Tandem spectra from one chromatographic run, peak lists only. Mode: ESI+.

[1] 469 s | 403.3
76.8 20
76.9 23
130.2 32
134.9 22
169.6 18
171.1 100
172.2 9
172.6 5
173.1 11
252.9 16
265.1 25
292.2 24
325.3 17
336.9 11
346.4 19
361.2 13
362.1 6
371.7 9
401.2 17
401.3 14
403.2 19
403.4 16

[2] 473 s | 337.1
143.0 12
235.1 11
254.4 14
255.8 9
258.7 11
282.9 8
302.3 13
319.3 5
321.3 13
337.1 100
337.2 10
337.3 8
337.5 10

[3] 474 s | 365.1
76.5 6
77.1 8
81.2 5
107.0 7
109.2 6
133.3 6
156.0 6
159.0 13
159.6 6
199.7 7
226.9 7
227.0 6
249.9 6
265.6 7
281.2 6
293.5 7
302.0 8
307.1 6
310.7 7
365.1 100
365.2 7
365.2 7

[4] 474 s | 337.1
97.1 15
129.0 13
179.0 12
214.9 10
224.2 11
280.2 17
290.3 6
319.2 11
322.3 8
335.2 9
337.1 100
337.3 11

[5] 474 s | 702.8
227.0 100
250.1 28
258.0 39
304.3 39
346.2 25
362.9 23
365.1 29
413.3 34
430.9 55
432.9 35
483.1 29
498.9 35
542.9 28
566.9 52
567.9 30
633.1 28
634.9 27
656.9 29
659.3 23
670.1 41
672.4 27
701.3 30

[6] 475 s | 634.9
159.0 40
221.1 28
226.9 100
266.0 43
292.9 33
320.1 38
337.1 37
362.9 46
430.9 44
497.9 44
498.9 62
498.9 50
500.9 40
500.9 45
566.8 41
566.9 43
567.9 26
591.5 49
597.8 30
631.4 30
634.6 35
634.9 26

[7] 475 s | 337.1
78.8 8
109.1 12
137.4 13
139.3 11
182.3 13
188.5 9
200.9 13
230.2 13
257.5 9
304.8 13
321.3 13
337.0 16
337.1 100

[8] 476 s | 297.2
97.9 16
157.4 42
159.0 31
177.7 30
187.1 25
227.0 31
227.0 21
230.3 27
236.0 16
253.2 30
257.3 24
258.3 26
295.2 11
297.2 100

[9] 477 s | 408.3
94.4 18
94.8 16
122.9 20
141.1 24
165.7 19
180.6 20
181.3 21
206.2 21
221.2 100
222.2 24
225.0 19
227.7 20
236.2 30
237.2 16
250.2 74
251.2 39
266.2 35
294.2 21
359.3 17
362.3 24
406.3 19
408.3 20

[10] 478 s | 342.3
105.0 1
111.1 1
119.7 1
137.1 1
206.1 1
237.2 1
258.7 1
259.0 1
267.3 1
282.3 1
284.0 1
324.3 20
324.7 1
325.3 8
326.3 2
328.9 1
337.6 1
340.2 1
342.2 1
342.3 2
342.3 100
342.4 1

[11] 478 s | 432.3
122.0 6
130.3 5
144.6 7
162.4 7
184.9 6
227.0 10
294.9 7
350.5 7
361.6 5
363.0 4
364.3 100
365.3 29
365.4 3
366.0 4
366.1 7
366.3 17
409.3 5
430.3 6
430.4 8
432.3 8

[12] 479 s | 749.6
153.3 65
185.7 48
198.0 39
206.2 41
220.8 65
236.2 86
239.1 38
267.2 39
323.9 43
334.3 53
349.3 41
364.3 40
405.3 52
408.3 80
409.3 40
411.2 56
412.2 46
430.6 43
496.0 53
547.2 46
703.5 52
749.5 100

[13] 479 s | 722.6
159.0 11
224.1 24
227.0 20
229.4 6
243.9 14
364.3 37
365.3 12
367.2 15
379.9 12
380.3 100
380.3 10
381.1 17
381.3 27
382.3 20
383.1 11
383.2 12
515.9 9
549.5 10
609.1 15
686.5 14
719.5 15
719.6 6

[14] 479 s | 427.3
135.9 4
158.4 30
227.0 14
265.1 32
298.2 30
320.8 30
334.2 23
336.2 31
346.8 26
365.3 26
370.7 12
380.1 31
412.3 30
425.0 33
425.2 23
425.3 72
425.8 9
427.2 69
427.3 34
427.3 100

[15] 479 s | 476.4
135.1 10
141.6 9
163.1 6
222.0 6
226.9 8
239.2 6
320.9 9
339.2 11
361.9 5
363.7 12
364.3 100
364.7 5
365.3 12
366.3 9
366.3 11
367.5 9
405.4 7
411.2 17
461.4 8
473.4 11
474.4 7
474.8 13

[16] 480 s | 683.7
150.8 37
210.2 28
324.3 26
325.3 24
333.4 27
340.4 30
342.3 94
343.2 28
343.2 36
343.3 52
343.7 23
344.3 30
364.3 23
381.2 30
405.9 23
411.2 100
412.2 26
475.1 28
547.2 54
548.2 27
615.2 27
677.0 31

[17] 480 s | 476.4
147.0 9
212.0 11
214.1 11
218.0 8
255.8 9
298.2 4
330.3 7
351.2 3
364.3 100
364.7 2
365.0 2
365.3 14
366.3 6
367.5 3
373.0 3
411.2 27
412.2 10
473.3 7
474.1 9
476.3 9

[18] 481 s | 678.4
163.3 8
191.2 8
209.4 11
216.1 13
262.4 7
292.5 9
292.6 6
329.2 8
334.3 13
336.3 7
336.4 11
337.1 100
337.3 8
338.1 27
340.0 6
340.7 9
342.3 9
362.9 8
364.3 7
366.1 12
411.2 8
547.2 8

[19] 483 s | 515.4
117.7 7
174.1 19
200.9 12
204.0 9
315.1 13
331.2 8
338.2 15
357.1 6
363.2 12
365.1 12
447.1 8
450.2 14
457.2 13
512.8 14
513.0 17
513.3 7
513.4 10
515.2 14
515.3 10
515.3 12
515.4 100
515.5 15

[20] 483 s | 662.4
106.9 26
131.1 29
159.0 50
204.4 34
226.6 30
262.3 36
291.0 32
311.3 27
320.9 29
321.1 39
321.9 37
323.2 39
325.2 51
456.8 32
592.8 35
615.2 40
616.7 29
617.5 29
659.5 28
660.3 43
662.5 100
662.6 33

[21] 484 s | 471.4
142.9 15
264.9 18
320.9 19
381.1 20
400.8 13
402.2 20
446.2 13
468.3 19
469.3 12
469.6 9
471.2 15
471.3 18
471.3 14
471.4 100

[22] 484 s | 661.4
184.9 24
227.0 21
271.0 13
297.2 25
343.6 21
357.0 18
388.8 22
414.8 13
442.9 15
457.0 23
479.4 3
567.0 22
615.4 24
639.5 17
657.5 14
658.5 20
658.8 26
658.9 16
659.2 29
661.5 100

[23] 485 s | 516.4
103.1 67
106.3 14
159.3 28
207.1 68
209.6 33
210.4 22
226.9 44
235.1 49
285.1 10
320.9 63
365.1 37
381.3 48
382.1 56
383.2 41
400.9 57
447.9 36
488.8 12
514.4 49
516.3 30
516.3 49
516.4 100
516.6 11

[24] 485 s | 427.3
91.0 9
159.0 13
160.0 12
184.9 11
212.7 8
216.9 11
227.0 17
279.2 9
286.9 10
288.9 15
319.1 14
328.4 9
347.3 11
350.7 9
351.8 7
425.2 11
425.3 23
425.4 10
427.0 7
427.2 9
427.2 11
427.3 100

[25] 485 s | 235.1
208.1 30
212.9 37
233.0 24
235.1 27
235.1 100
235.5 50

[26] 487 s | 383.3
125.0 15
135.1 11
159.0 12
174.0 10
215.0 12
241.6 7
258.8 8
263.0 14
296.3 10
299.6 11
313.8 11
337.8 11
338.3 8
340.2 10
358.1 7
359.2 12
365.0 14
380.6 6
381.2 16
381.3 13
383.2 7
383.3 100

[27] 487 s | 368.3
84.9 100
143.6 86
147.2 63
149.1 94
159.3 67
207.3 49
216.9 57
286.7 20
312.3 88
322.3 29
350.3 69
358.4 100
366.1 75
368.4 75

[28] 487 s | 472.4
96.8 6
190.2 52
230.8 42
262.1 40
294.9 65
315.9 47
364.3 33
415.4 62
452.4 25
472.2 56
472.4 100

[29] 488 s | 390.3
220.6 14
277.2 14
309.3 24
310.3 18
315.7 8
323.1 12
350.3 20
352.3 11
360.1 11
363.1 5
377.1 17
382.8 5
387.3 17
388.2 16
390.2 6
390.3 5
390.3 100

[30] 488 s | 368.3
104.2 20
309.2 9
309.2 24
350.3 21
365.3 13
366.1 100
366.3 16
368.4 63
368.5 10

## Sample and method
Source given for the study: Homo sapiens
Acquired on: maXis
Study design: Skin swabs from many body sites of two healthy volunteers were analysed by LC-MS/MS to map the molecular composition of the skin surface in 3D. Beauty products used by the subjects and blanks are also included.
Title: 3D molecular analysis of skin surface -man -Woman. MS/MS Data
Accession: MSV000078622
